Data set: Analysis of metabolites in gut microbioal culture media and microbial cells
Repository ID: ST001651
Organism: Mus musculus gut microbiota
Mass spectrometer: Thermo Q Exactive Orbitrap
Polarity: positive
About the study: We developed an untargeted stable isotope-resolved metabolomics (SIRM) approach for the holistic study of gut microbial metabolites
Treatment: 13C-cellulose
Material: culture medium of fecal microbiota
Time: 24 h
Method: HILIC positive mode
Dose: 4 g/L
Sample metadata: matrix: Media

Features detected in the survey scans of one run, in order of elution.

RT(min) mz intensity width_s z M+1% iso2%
12.87 133.166 1.3e6 21 - - -
12.87 135.131 8.8e5 31 - - -
12.87 115.098 5.9e5 31 - - -
12.89 263.235 7.4e5 9 - - -
12.91 133.119 4.2e6 20 - - -
12.91 72.045 2.3e6 6 - - -
12.91 157.133 1.3e6 39 - - -
12.91 74.052 1.0e6 31 - - -
12.91 117.095 7.7e5 7 - - -
12.91 155.106 5.9e5 33 - - -
12.91 579.462 5.1e5 4 - - -
12.94 132.123 3.9e6 16 - - -
12.94 131.126 2.2e6 36 - - -
12.94 86.097 1.1e6 31 - - -
12.94 134.131 1.1e6 14 - - -
12.96 131.136 1.0e6 20 - - -
12.96 116.094 8.2e5 21 - - -
12.99 114.059 6.9e5 11 - - -
13.01 131.137 5.8e5 10 - - -
13.03 115.089 9.6e5 6 - - -
13.06 72.045 1.6e6 11 - - -
13.06 303.997 6.4e5 10 - - -
13.08 89.108 3.8e6 47 - - -
13.08 349.984 5.3e5 7 - - -
13.13 132.115 5.0e6 9 - - -
13.25 118.123 7.3e5 31 - - -
13.25 147.140 5.7e5 36 - - -
13.25 131.079 5.6e5 9 - - -
13.27 129.102 2.9e6 21 1 8 4
13.27 145.133 1.6e6 36 - - -
13.27 73.085 7.2e5 9 - - -
13.29 132.115 2.0e6 10 - - -
13.29 76.095 1.0e6 20 - - -
13.37 118.123 7.8e5 7 - - -
13.39 75.100 1.2e6 31 - - -
13.39 395.177 9.6e5 19 1 21 9
13.39 113.108 7.9e5 96 - - -
13.39 111.092 5.4e5 16 - - -
13.39 397.184 4.9e5 17 1 13 -
13.46 134.128 1.5e6 17 - - -
13.49 86.097 1.3e6 13 - - -
13.51 359.969 8.9e5 13 1 10 18
13.53 116.098 4.2e6 13 - - -
13.58 215.093 3.6e6 47 - - -
13.58 138.091 2.4e6 26 - - -
13.58 161.107 1.6e6 47 1 10 -
13.58 143.105 1.0e6 10 - - -
13.58 118.123 9.3e5 10 1 9 -
13.58 158.165 8.0e5 86 - - -
13.58 252.170 6.6e5 19 1 11 -
13.68 122.097 9.4e5 335 - - -
13.70 173.140 1.2e6 26 1 10 -
13.72 175.144 1.8e6 16 1 9 -
13.72 148.097 5.8e5 156 - - -
13.75 100.112 1.4e6 36 1 7 -
13.77 327.997 1.9e6 11 1 10 12
13.84 238.155 4.9e5 24 1 20 -
13.87 146.165 4.2e6 46 - - -
13.87 116.098 3.7e6 6 - - -
13.87 99.092 1.6e6 24 - - -
13.87 76.095 1.1e6 14 - - -
13.89 132.121 3.9e6 11 - - -
13.89 138.091 2.3e6 26 - - -
13.89 93.121 6.6e5 93 - - -
13.96 300.195 1.4e6 83 - - -
13.99 76.095 1.1e6 7 - - -
13.99 135.101 7.9e5 36 - - -
13.99 87.100 7.3e5 26 - - -
14.01 132.121 4.5e6 6 - - -
14.01 116.098 4.2e6 11 - - -
14.01 213.123 2.9e6 33 1 12 4
14.01 102.128 2.2e6 16 - - -
14.01 118.123 8.4e5 20 - - -
14.04 146.165 4.4e6 32 - - -
14.04 129.139 4.8e5 74 - - -
14.06 255.164 1.3e6 52 1 9 -
14.06 411.226 5.4e5 29 1 19 -
14.13 285.671 1.3e6 16 2 24 -
14.13 183.113 1.0e6 32 1 13 -
14.13 222.121 7.2e5 30 1 11 -
14.13 100.112 6.2e5 21 - - -
14.20 116.098 4.5e6 13 - - -
14.20 138.091 2.1e6 9 - - -
14.20 75.100 1.1e6 20 - - -
14.20 118.123 8.0e5 9 - - -
14.23 205.154 1.4e6 16 1 13 16
14.23 186.124 9.0e5 23 - - -
14.25 114.092 5.5e6 16 - - -
14.25 208.165 6.9e5 16 1 5 -
14.27 147.113 3.0e6 16 - - -
14.27 130.050 1.3e6 70 - - -
14.27 129.102 8.9e5 17 1 7 -
14.30 102.128 2.0e6 7 - - -
14.30 130.086 1.7e6 17 1 6 -
14.32 117.102 2.2e6 43 - - -
14.35 72.079 6.7e5 4 - - -
14.37 118.123 7.6e5 20 - - -
14.44 238.118 9.9e5 16 1 12 -
14.46 291.151 1.0e6 29 - - -
14.51 89.108 3.6e6 4 - - -
